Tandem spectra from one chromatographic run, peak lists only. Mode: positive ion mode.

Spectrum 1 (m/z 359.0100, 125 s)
**VS [>60%]** 313.0543
**S [25-60%]** 297.0962, 299.0143, 341.0691
**M [5-25%]** 242.9494, 247.2008, 296.0005, 298.1261, 312.2667, 314.0421, 315.0626, 339.1478, 340.0966
**W [<5%]** 209.0229, 268.0374, 269.1786, 283.0052, 301.1486, 327.1328, 332.0276, 341.9518, 350.1095

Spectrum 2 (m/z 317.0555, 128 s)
**VS [>60%]** 271.0166, 299.1119
**S [25-60%]** 289.0397
**M [5-25%]** 300.0488
**W [<5%]** 131.0157, 157.1004, 171.1489, 193.1320, 198.1849, 205.1667, 217.1666, 272.1781, 298.0340

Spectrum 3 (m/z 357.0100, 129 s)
**VS [>60%]** 357.0084
**M [5-25%]** 247.0924, 296.9872, 311.0029, 316.8579
**W [<5%]** 143.0816, 160.0603, 248.0959, 252.9972, 267.0129, 267.9679, 295.0094, 295.9936, 298.8469, 310.0089, 313.0182, 326.8537, 338.9979

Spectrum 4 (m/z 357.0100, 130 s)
**VS [>60%]** 311.0444, 339.0392
**S [25-60%]** 295.0289, 296.9989
**M [5-25%]** 240.0368, 247.1930, 268.9602, 271.1998, 283.1532, 296.1829, 310.0730, 312.0240, 313.1536, 330.0157, 338.1056, 340.1036, 347.7330, 348.3363
**W [<5%]** 128.0135, 147.1653, 241.0815, 245.1197, 267.0667, 273.2359, 299.2890, 301.3657, 315.0428

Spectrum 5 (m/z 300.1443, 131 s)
**VS [>60%]** 255.9771, 282.0968, 283.1297
**M [5-25%]** 90.0885, 93.1006, 134.0603, 137.1826, 168.0737, 170.0048, 175.0788, 194.0716, 225.1783, 228.1143, 241.9547, 244.1162, 254.2043, 270.2513, 271.0939, 271.9624, 274.0533, 285.1384, 289.9653
**W [<5%]** 123.0137, 156.1104, 157.9526, 163.0258, 176.1962, 184.0051, 190.8205, 204.1813, 209.8006, 227.0101, 229.1165, 230.8810, 240.1195, 241.0963

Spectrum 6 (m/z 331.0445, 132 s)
**VS [>60%]** 286.9871
**M [5-25%]** 225.0646, 269.0386
**W [<5%]** 186.1009, 207.0001, 271.0863, 313.1289

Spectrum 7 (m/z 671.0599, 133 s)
**VS [>60%]** 355.1024
**M [5-25%]** 611.3671, 613.3610, 622.1191, 626.5620, 627.3062, 639.2838, 652.4562, 653.3227, 654.1135
**W [<5%]** 247.2022, 309.0439, 331.0894, 356.1023, 370.3004, 389.1659, 439.3073, 493.1437, 495.0520, 499.4825, 501.5293, 508.0294, 519.4539, 523.2726, 527.9197, 572.8796, 576.6092, 593.3586, 604.5415, 620.9385, 625.3384, 634.9990, 638.3975, 640.3061, 642.6175, 656.9875

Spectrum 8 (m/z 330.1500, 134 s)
**VS [>60%]** 207.0372, 286.9640
**S [25-60%]** 186.0521, 313.1522
**M [5-25%]** 145.0736, 269.0695, 302.1426, 312.1341
**W [<5%]** 124.0729, 158.1478, 164.9221, 225.1902, 232.2630, 239.9604, 241.1195, 245.0757, 270.0479, 271.0402, 272.1649, 273.1000, 285.1656, 294.1747, 295.2483, 298.1531, 299.1915, 301.2303, 306.7355, 311.2530

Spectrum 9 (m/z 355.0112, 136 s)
**VS [>60%]** 323.0435, 337.0850
**S [25-60%]** 295.1466, 309.0558, 311.0606
**M [5-25%]** 173.1998, 187.0807, 215.1440, 231.0737, 232.1000, 237.0460, 247.0234, 255.0922, 267.0229, 279.1968, 292.1162, 292.9774, 294.2968, 296.1371, 297.1564, 309.9610, 313.1968, 319.1870, 327.1022, 335.9810, 338.0652, 341.1630
**W [<5%]** 185.0989, 213.1609, 217.1404, 221.0334, 223.2274, 275.0509, 285.1338, 299.1208, 323.9093

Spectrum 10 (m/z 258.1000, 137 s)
**VS [>60%]** 258.0965
**M [5-25%]** 104.1068
**W [<5%]** 184.0735, 186.0580

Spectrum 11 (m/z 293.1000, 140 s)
**VS [>60%]** 159.9459, 215.0139, 260.9556
**S [25-60%]** 197.0498, 274.9939
**M [5-25%]** 242.9335, 247.0411
**W [<5%]** 132.0130, 274.2800

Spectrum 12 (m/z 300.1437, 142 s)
**VS [>60%]** 283.0626
**S [25-60%]** 282.0341
**M [5-25%]** 117.9942, 125.0907, 160.1623, 202.0204, 241.1991, 254.1959, 264.9250, 268.1439, 300.1412
**W [<5%]** 108.9807, 157.1197, 171.1970, 186.1856, 206.0094, 210.0554, 242.1619, 249.0682, 253.1393, 257.1237, 258.2697, 271.2071, 272.1808, 284.2057, 285.0278

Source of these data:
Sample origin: Homo sapiens
Instrument: LTQ Velos ETD
Material: blood plasma
Clinical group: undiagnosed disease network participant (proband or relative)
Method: LC-MS/MS lipidomics positive mode
Study: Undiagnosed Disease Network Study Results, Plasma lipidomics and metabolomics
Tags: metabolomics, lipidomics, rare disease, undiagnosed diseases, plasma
